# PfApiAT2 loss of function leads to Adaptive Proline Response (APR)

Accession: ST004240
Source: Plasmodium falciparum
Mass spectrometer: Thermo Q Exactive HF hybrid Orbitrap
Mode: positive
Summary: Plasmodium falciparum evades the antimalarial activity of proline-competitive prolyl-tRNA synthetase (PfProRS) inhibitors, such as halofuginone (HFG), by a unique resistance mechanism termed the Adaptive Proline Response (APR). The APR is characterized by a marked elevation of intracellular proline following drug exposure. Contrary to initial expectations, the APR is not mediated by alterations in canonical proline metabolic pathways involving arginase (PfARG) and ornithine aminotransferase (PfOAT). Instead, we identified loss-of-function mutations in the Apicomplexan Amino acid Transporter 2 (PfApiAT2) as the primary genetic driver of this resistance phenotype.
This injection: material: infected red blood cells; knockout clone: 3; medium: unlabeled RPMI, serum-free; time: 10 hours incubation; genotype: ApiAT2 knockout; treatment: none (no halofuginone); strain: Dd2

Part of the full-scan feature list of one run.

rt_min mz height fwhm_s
9.70 125.986 1.8e6 5
9.73 272.106 3.7e5 4
9.73 89.107 1.5e6 6
9.74 186.214 6.5e5 4
9.74 75.100 6.5e5 2
9.76 124.087 7.8e5 4
9.76 234.144 4.4e5 7
9.77 187.219 2.9e5 7
9.77 125.986 1.7e6 9
9.77 75.100 7.4e5 15
9.78 123.056 1.5e6 13
9.78 118.065 8.8e5 3
9.78 102.128 1.4e6 1
9.80 118.086 2.5e6 9
9.81 124.087 8.0e5 3
9.82 102.128 1.5e6 3
9.82 107.070 4.1e5 16
9.84 124.087 8.1e5 5
9.86 102.128 1.6e6 2
9.86 187.219 2.6e5 10
9.86 161.128 5.2e5 4
9.86 265.100 3.4e5 5
9.88 133.059 2.9e5 3
9.89 146.043 3.2e5 5
9.89 102.128 1.4e6 4
9.89 204.134 7.6e5 5
9.89 251.629 4.3e5 5
9.89 186.214 4.3e5 1
9.89 408.130 3.9e5 13
9.90 156.149 3.0e5 5
9.90 125.986 1.5e6 1
9.91 72.081 1.7e6 6
9.91 157.133 3.1e5 5
9.92 262.139 1.0e6 7
9.92 124.087 7.9e5 3
9.92 219.133 7.6e5 5
9.93 186.213 5.8e5 21
9.94 114.092 4.6e5 169
9.94 376.255 3.4e5 5
9.94 189.173 3.9e5 5
9.96 262.644 9.0e5 5
9.96 118.086 1.9e6 2
9.97 118.065 8.0e5 11
9.98 239.139 6.4e5 6
9.98 338.180 2.8e5 4
9.98 102.128 1.4e6 1
9.99 337.678 5.4e5 5
9.99 89.107 4.8e5 7
9.99 72.081 1.9e6 3
9.99 124.087 7.9e5 9
10.00 118.086 2.2e6 3
10.00 212.121 3.7e5 3
10.00 125.986 1.5e6 6
10.01 102.128 1.4e6 1
10.01 275.207 7.5e5 3
10.01 171.149 1.2e6 9
10.01 186.213 5.9e5 10
10.02 362.758 4.6e5 4
10.02 259.134 2.9e5 5
10.02 118.086 2.1e6 1
10.02 186.214 5.2e5 6
10.03 200.176 4.7e5 9
10.03 125.986 1.6e6 4
10.03 102.128 1.4e6 3
10.04 118.086 2.1e6 2
10.04 72.081 1.7e6 2
10.06 118.065 8.1e5 3
10.06 214.079 4.3e5 38
10.07 125.986 1.4e6 2
10.08 118.086 2.3e6 2
10.09 223.634 9.1e5 4
10.09 72.081 1.7e6 4
10.11 214.079 4.1e5 15
10.12 118.086 2.3e6 4
10.12 102.128 1.4e6 3
10.12 125.986 1.4e6 3
10.12 124.087 7.2e5 5
10.12 244.111 4.3e5 5
10.13 186.213 5.8e5 5
10.14 272.171 3.5e5 4
10.14 327.681 3.6e5 4
10.14 72.081 1.5e6 9
10.15 187.219 2.7e5 5
10.16 144.982 8.0e5 22
10.16 102.128 1.4e6 3
10.18 161.128 3.6e5 5
10.18 118.086 2.2e6 3
10.18 131.162 6.1e5 107
10.18 324.212 5.5e5 12
10.19 186.214 6.0e5 12
10.19 464.299 3.8e5 3
10.19 257.197 3.0e5 7
10.20 125.987 1.2e6 2
10.21 118.065 7.9e5 1
10.21 124.087 6.8e5 3
10.22 309.228 7.6e5 6
10.22 216.120 3.1e5 4
10.22 430.229 3.6e5 4
10.23 118.086 2.2e6 2
10.23 215.618 1.1e6 5
10.25 253.129 5.9e5 4
10.25 362.758 3.4e5 4
10.26 72.081 1.3e6 3
10.26 122.587 8.7e5 2
10.27 102.128 1.4e6 4
10.27 118.065 8.2e5 2
10.28 122.587 1.2e6 2
10.28 266.147 4.0e5 3
10.28 147.076 2.8e5 36
10.28 124.087 7.0e5 4
10.28 147.112 3.1e5 5
10.30 102.128 1.3e6 1
10.30 130.086 3.3e5 6
10.30 125.986 1.3e6 2
10.33 102.128 1.3e6 4
10.33 385.273 3.3e5 5
10.33 118.086 2.1e6 3
10.33 72.081 1.0e6 3
10.33 187.219 2.7e5 3
10.35 220.634 3.5e5 4
10.35 384.771 6.9e5 4
10.35 355.154 1.4e6 6
10.35 141.958 5.8e5 46
10.36 118.086 2.1e6 2
10.37 186.213 5.6e5 10
10.38 118.065 7.7e5 4
10.38 156.149 6.2e5 6
10.38 102.128 1.4e6 3
10.38 188.115 1.1e6 5
10.38 375.223 3.7e5 4
10.39 124.087 7.0e5 4
10.39 320.078 3.2e5 6
10.40 478.974 3.0e5 4
10.40 250.093 2.7e5 7
10.42 118.086 2.3e6 3
10.42 125.986 1.3e6 5
10.42 118.065 8.2e5 4
10.42 124.087 6.9e5 2
10.43 102.128 1.3e6 2
10.43 186.214 5.8e5 8
10.43 214.079 4.1e5 24
10.44 163.133 2.0e6 56
10.46 175.144 1.7e6 5
10.46 102.128 1.3e6 3
10.46 118.065 8.3e5 2
10.46 84.960 5.2e5 13
10.47 72.081 9.3e5 5
10.48 124.087 7.1e5 4
10.48 186.213 5.4e5 9
10.48 252.144 4.7e5 5
10.48 351.205 9.4e5 5
10.49 220.105 1.2e6 5
10.50 75.100 6.4e5 2
10.51 154.134 1.2e6 5
10.51 236.079 1.1e6 5
10.51 144.982 5.9e5 23
10.51 257.172 4.0e5 5
10.51 187.218 2.8e5 9
10.53 124.087 8.2e5 3
10.54 129.139 6.3e5 25
10.55 104.107 1.1e6 3
10.55 278.207 3.1e5 7
10.56 72.081 9.8e5 4
10.56 186.230 5.6e5 67
10.56 112.112 5.5e5 1
10.57 239.106 8.5e5 4
10.58 102.128 1.4e6 10
10.58 384.771 7.6e5 5
10.58 296.065 2.7e5 5
10.58 118.065 7.9e5 2
10.58 124.087 6.3e5 2
10.58 186.214 5.6e5 10
10.58 214.079 4.5e5 18
10.58 493.650 3.3e5 5
10.60 284.171 3.7e5 5
10.61 247.212 1.2e6 6
10.61 493.984 2.8e5 4
10.63 84.960 5.5e5 59
10.63 124.087 6.1e5 14
10.63 233.197 3.7e5 4
10.64 186.213 5.3e5 9
10.65 107.070 4.1e5 47
10.66 246.089 3.2e5 5
10.67 75.092 2.0e6 6
10.67 84.081 6.4e5 3
10.67 203.223 2.1e6 6
10.67 248.090 4.3e5 5
10.68 230.117 6.1e5 8
10.68 146.367 4.0e5 10
10.68 84.081 7.2e5 2
10.70 77.038 2.7e5 3
10.70 146.170 2.1e6 6
10.71 216.096 3.2e5 8
10.71 187.218 3.1e5 16
10.72 185.116 4.2e5 3
10.74 239.106 7.3e5 2
10.74 107.070 4.1e5 33
10.75 160.180 1.3e6 8
10.75 73.084 3.2e5 7
10.76 102.128 1.3e6 5
